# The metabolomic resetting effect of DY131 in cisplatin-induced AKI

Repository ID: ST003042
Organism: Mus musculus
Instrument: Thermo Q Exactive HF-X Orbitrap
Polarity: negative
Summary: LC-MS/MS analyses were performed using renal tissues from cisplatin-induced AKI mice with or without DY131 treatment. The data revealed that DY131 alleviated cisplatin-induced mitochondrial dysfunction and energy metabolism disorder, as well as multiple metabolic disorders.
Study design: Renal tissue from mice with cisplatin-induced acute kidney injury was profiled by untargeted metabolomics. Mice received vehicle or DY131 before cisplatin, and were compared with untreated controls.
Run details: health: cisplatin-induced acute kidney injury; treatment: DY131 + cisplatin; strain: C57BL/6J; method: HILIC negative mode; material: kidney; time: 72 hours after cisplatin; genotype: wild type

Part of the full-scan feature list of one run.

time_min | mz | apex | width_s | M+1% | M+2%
0.38 | 210.994 | 1.2e6 | 3 | - | -
0.41 | 228.871 | 4.5e6 | 4 | - | -
0.41 | 226.874 | 4.1e6 | 4 | - | -
0.41 | 215.001 | 2.4e6 | 3 | - | -
0.41 | 283.067 | 1.7e6 | 4 | - | -
0.41 | 230.868 | 1.3e6 | 4 | - | -
0.41 | 207.993 | 6.8e5 | 6 | - | -
0.42 | 187.006 | 2.8e8 | 4 | 7 | 4
0.42 | 172.990 | 9.7e7 | 4 | 6 | 4
0.42 | 107.049 | 8.6e6 | 4 | 7 | -
0.42 | 293.178 | 5.0e6 | 4 | - | -
0.42 | 93.033 | 4.5e6 | 4 | - | -
0.42 | 265.148 | 3.6e6 | 4 | - | -
0.42 | 360.066 | 2.9e6 | 4 | - | -
0.42 | 377.069 | 9.7e5 | 4 | - | -
0.44 | 465.302 | 1.3e8 | 4 | 29 | -
0.44 | 479.320 | 2.0e6 | 6 | - | -
0.44 | 239.996 | 9.7e5 | 4 | - | -
0.44 | 309.173 | 9.4e5 | 3 | - | -
0.44 | 96.959 | 3.0e5 | 13 | - | -
0.45 | 339.199 | 1.2e7 | 4 | 18 | -
0.45 | 233.012 | 1.6e6 | 4 | - | -
0.45 | 247.028 | 9.0e5 | 4 | - | -
0.47 | 325.183 | 1.3e7 | 4 | 16 | -
0.47 | 311.168 | 1.1e7 | 5 | 21 | -
0.47 | 303.052 | 1.8e6 | 4 | - | -
0.47 | 80.964 | 7.4e5 | 6 | - | -
0.47 | 248.005 | 4.0e5 | 4 | - | -
0.48 | 212.001 | 3.8e8 | 4 | 8 | 5
0.48 | 297.152 | 4.5e6 | 4 | - | -
0.48 | 362.081 | 2.6e6 | 4 | - | -
0.48 | 79.956 | 1.6e6 | 7 | - | -
0.48 | 132.044 | 1.3e6 | 4 | - | -
0.48 | 249.007 | 9.6e5 | 3 | - | -
0.50 | 251.096 | 4.0e6 | 3 | - | -
0.50 | 112.985 | 8.3e5 | 5 | - | -
0.51 | 279.995 | 1.2e6 | 5 | - | -
0.51 | 795.628 | 1.0e6 | 4 | 44 | -
0.51 | 727.548 | 3.5e5 | 3 | - | -
0.53 | 116.906 | 6.9e7 | 4 | - | -
0.53 | 118.903 | 6.5e7 | 4 | - | -
0.53 | 120.900 | 2.3e7 | 4 | - | -
0.53 | 160.896 | 3.2e6 | 3 | - | -
0.53 | 162.893 | 3.1e6 | 3 | - | -
0.53 | 122.897 | 2.5e6 | 4 | - | -
0.53 | 574.452 | 2.1e6 | 3 | - | -
0.53 | 723.519 | 1.2e6 | 4 | 44 | -
0.53 | 675.520 | 9.3e5 | 4 | 43 | -
0.53 | 699.518 | 9.2e5 | 4 | 55 | -
0.53 | 725.534 | 8.7e5 | 4 | 43 | -
0.53 | 677.534 | 7.1e5 | 4 | - | -
0.53 | 651.518 | 6.3e5 | 4 | - | -
0.53 | 244.028 | 5.7e5 | 4 | - | -
0.53 | 114.935 | 5.0e5 | 6 | - | -
0.53 | 701.533 | 4.5e5 | 4 | - | -
0.54 | 762.507 | 4.7e5 | 7 | 47 | -
0.54 | 300.987 | 4.6e5 | 5 | - | -
0.57 | 158.060 | 5.5e6 | 3 | - | -
0.57 | 309.221 | 1.3e6 | 5 | - | -
0.57 | 157.122 | 4.6e5 | 3 | - | -
0.57 | 134.046 | 3.3e5 | 6 | - | -
0.57 | 121.971 | 3.0e5 | 4 | - | -
0.59 | 432.278 | 1.7e7 | 4 | 24 | -
0.59 | 406.263 | 9.8e6 | 3 | - | -
0.59 | 135.970 | 2.2e6 | 13 | - | -
0.59 | 220.917 | 1.5e6 | 3 | - | -
0.59 | 239.996 | 7.7e5 | 3 | - | -
0.59 | 451.088 | 6.4e5 | 7 | - | -
0.60 | 110.975 | 2.3e7 | 4 | - | -
0.60 | 434.236 | 2.1e7 | 3 | 27 | -
0.60 | 410.237 | 5.4e6 | 4 | - | -
0.60 | 153.981 | 5.1e6 | 4 | - | -
0.60 | 227.996 | 2.6e6 | 4 | - | -
0.62 | 865.501 | 1.3e8 | 4 | 53 | 19
0.62 | 819.516 | 3.0e7 | 3 | 48 | -
0.62 | 386.237 | 1.3e7 | 4 | 23 | -
0.62 | 388.252 | 1.2e7 | 4 | - | -
0.62 | 841.500 | 1.0e7 | 4 | 49 | 28
0.62 | 358.205 | 7.9e6 | 3 | - | -
0.62 | 360.221 | 6.5e6 | 4 | 21 | -
0.62 | 362.236 | 4.7e6 | 3 | - | -
0.62 | 408.221 | 4.4e6 | 4 | - | -
0.62 | 224.930 | 1.1e6 | 4 | - | -
0.62 | 236.059 | 6.9e5 | 5 | - | -
0.62 | 144.044 | 2.9e5 | 12 | - | -
0.63 | 279.232 | 2.1e8 | 4 | 20 | -
0.63 | 281.248 | 1.8e8 | 4 | 18 | -
0.63 | 255.232 | 1.6e8 | 4 | 17 | 1
0.63 | 327.232 | 1.1e8 | 4 | 23 | -
0.63 | 303.232 | 6.7e7 | 4 | 23 | -
0.63 | 817.501 | 5.2e7 | 4 | 51 | -
0.63 | 283.264 | 4.2e7 | 4 | 17 | -
0.63 | 253.217 | 3.4e7 | 4 | 17 | -
0.63 | 769.499 | 2.5e7 | 4 | 45 | -
0.63 | 771.515 | 2.3e7 | 4 | 49 | -
0.63 | 773.532 | 1.5e7 | 4 | 46 | -
0.63 | 301.217 | 1.3e7 | 3 | - | -
0.63 | 329.248 | 1.2e7 | 5 | - | -
0.63 | 793.500 | 9.2e6 | 3 | 50 | -
0.63 | 776.496 | 8.4e6 | 3 | - | -
0.63 | 305.248 | 7.3e6 | 5 | - | -
0.63 | 277.217 | 7.2e6 | 3 | - | -
0.63 | 251.201 | 7.1e6 | 3 | - | -
0.63 | 227.201 | 7.1e6 | 4 | 16 | -
0.63 | 749.525 | 6.7e6 | 3 | - | -
0.63 | 307.264 | 6.0e6 | 5 | 21 | -
0.63 | 795.514 | 5.3e6 | 4 | - | -
0.63 | 746.507 | 4.9e6 | 3 | - | -
0.63 | 249.007 | 4.7e6 | 4 | - | -
0.63 | 791.488 | 3.7e6 | 4 | 47 | -
0.63 | 331.263 | 3.3e6 | 6 | - | -
0.63 | 199.169 | 2.3e6 | 5 | - | -
0.63 | 269.248 | 1.8e6 | 6 | - | -
0.63 | 225.185 | 1.6e6 | 3 | - | -
0.63 | 223.170 | 1.2e6 | 3 | - | -
0.63 | 182.045 | 7.9e5 | 4 | - | -
0.63 | 200.885 | 7.2e5 | 4 | - | -
0.63 | 555.273 | 6.7e5 | 4 | - | -
0.63 | 447.164 | 5.8e5 | 3 | - | -
0.65 | 254.981 | 1.5e8 | 4 | 6 | -
0.65 | 175.024 | 7.0e6 | 3 | - | -
0.66 | 864.574 | 2.8e6 | 4 | - | -
0.66 | 850.594 | 2.7e6 | 4 | 53 | -
0.66 | 788.523 | 6.9e5 | 5 | - | -
0.68 | 840.577 | 1.5e6 | 4 | - | -
0.68 | 766.538 | 8.4e5 | 5 | - | -
0.68 | 335.079 | 4.8e5 | 4 | - | -
0.68 | 786.508 | 2.8e5 | 5 | - | -
0.72 | 114.935 | 3.7e5 | 4 | - | -
0.74 | 865.501 | 5.9e6 | 5 | 57 | -
0.74 | 263.023 | 3.9e6 | 5 | 9 | -
0.74 | 483.116 | 1.4e6 | 7 | 18 | -
0.74 | 358.205 | 1.1e6 | 4 | - | -
0.74 | 377.236 | 3.5e5 | 7 | - | -
0.74 | 325.183 | 3.0e5 | 16 | - | -
0.74 | 868.515 | 2.9e5 | 4 | - | -
0.75 | 269.248 | 8.2e5 | 5 | - | -
0.75 | 267.232 | 5.2e5 | 5 | - | -
0.75 | 397.259 | 3.6e5 | 4 | - | -
0.75 | 375.220 | 3.4e5 | 6 | - | -
0.77 | 255.232 | 1.2e8 | 4 | 18 | 1
0.77 | 253.217 | 2.1e7 | 4 | 20 | -
0.77 | 817.501 | 6.6e6 | 4 | 59 | -
0.77 | 819.516 | 3.9e6 | 4 | 43 | -
0.77 | 277.216 | 3.9e6 | 4 | 21 | -
0.77 | 791.486 | 6.3e5 | 3 | - | -
0.77 | 273.018 | 5.3e5 | 6 | - | -
0.77 | 351.220 | 5.3e5 | 6 | - | -
0.77 | 311.169 | 4.9e5 | 15 | - | -
0.77 | 373.259 | 3.9e5 | 5 | - | -
0.78 | 251.201 | 8.4e6 | 4 | 17 | -
0.78 | 135.944 | 3.3e6 | 18 | - | -
0.78 | 769.500 | 3.2e6 | 3 | 42 | -
0.78 | 771.516 | 3.2e6 | 4 | 50 | -
0.78 | 241.216 | 1.8e6 | 4 | - | -
0.78 | 95.951 | 1.4e6 | 18 | - | -
0.78 | 137.939 | 1.3e6 | 16 | - | -
0.78 | 793.500 | 1.2e6 | 4 | 49 | -
0.78 | 112.954 | 9.9e5 | 13 | - | -
0.78 | 158.951 | 7.4e5 | 4 | - | -
0.78 | 242.012 | 6.8e5 | 6 | - | -
0.78 | 476.278 | 3.6e5 | 10 | - | -
0.78 | 496.246 | 3.4e5 | 6 | - | -
0.78 | 482.120 | 3.1e5 | 7 | - | -
0.80 | 227.201 | 1.4e7 | 4 | 16 | -
0.80 | 225.185 | 2.7e6 | 4 | - | -
0.80 | 223.170 | 2.3e6 | 3 | - | -
0.80 | 249.185 | 1.6e6 | 5 | - | -
0.80 | 233.939 | 4.9e5 | 5 | - | -
0.80 | 235.936 | 4.1e5 | 3 | - | -
0.81 | 199.169 | 6.2e6 | 4 | - | -
0.81 | 778.511 | 1.3e6 | 4 | - | -
0.81 | 777.502 | 1.2e6 | 4 | - | -
0.81 | 146.024 | 3.1e5 | 15 | - | -
0.83 | 177.039 | 3.1e6 | 4 | - | -
0.83 | 197.154 | 1.0e6 | 4 | - | -
0.83 | 127.998 | 4.9e5 | 4 | - | -
0.83 | 121.028 | 3.2e5 | 25 | - | -
0.84 | 148.039 | 6.6e5 | 14 | - | -
0.86 | 171.138 | 1.1e6 | 4 | - | -
0.87 | 144.029 | 6.4e5 | 8 | - | -
0.87 | 83.024 | 3.2e5 | 35 | - | -
0.87 | 154.013 | 3.0e5 | 6 | - | -
0.89 | 157.122 | 1.7e6 | 5 | - | -
0.89 | 129.018 | 1.0e6 | 4 | - | -
0.90 | 155.000 | 1.4e6 | 42 | - | -
0.90 | 265.056 | 5.2e5 | 5 | - | -
0.90 | 351.963 | 3.7e5 | 13 | - | -
0.90 | 349.962 | 3.1e5 | 14 | - | -
0.92 | 205.034 | 2.9e6 | 5 | 7 | -
0.92 | 106.040 | 1.8e6 | 12 | 6 | -
0.92 | 114.018 | 7.0e5 | 5 | - | -
0.93 | 293.063 | 1.9e6 | 6 | 11 | 11
0.93 | 112.003 | 3.7e5 | 14 | - | -
0.95 | 158.201 | 4.1e5 | 10 | - | -
0.96 | 143.107 | 9.6e5 | 6 | - | -
0.98 | 140.985 | 2.2e6 | 6 | - | -
0.98 | 358.241 | 6.7e5 | 4 | 18 | -
0.99 | 80.916 | 1.7e7 | 5 | - | -
0.99 | 78.918 | 1.4e7 | 5 | - | -
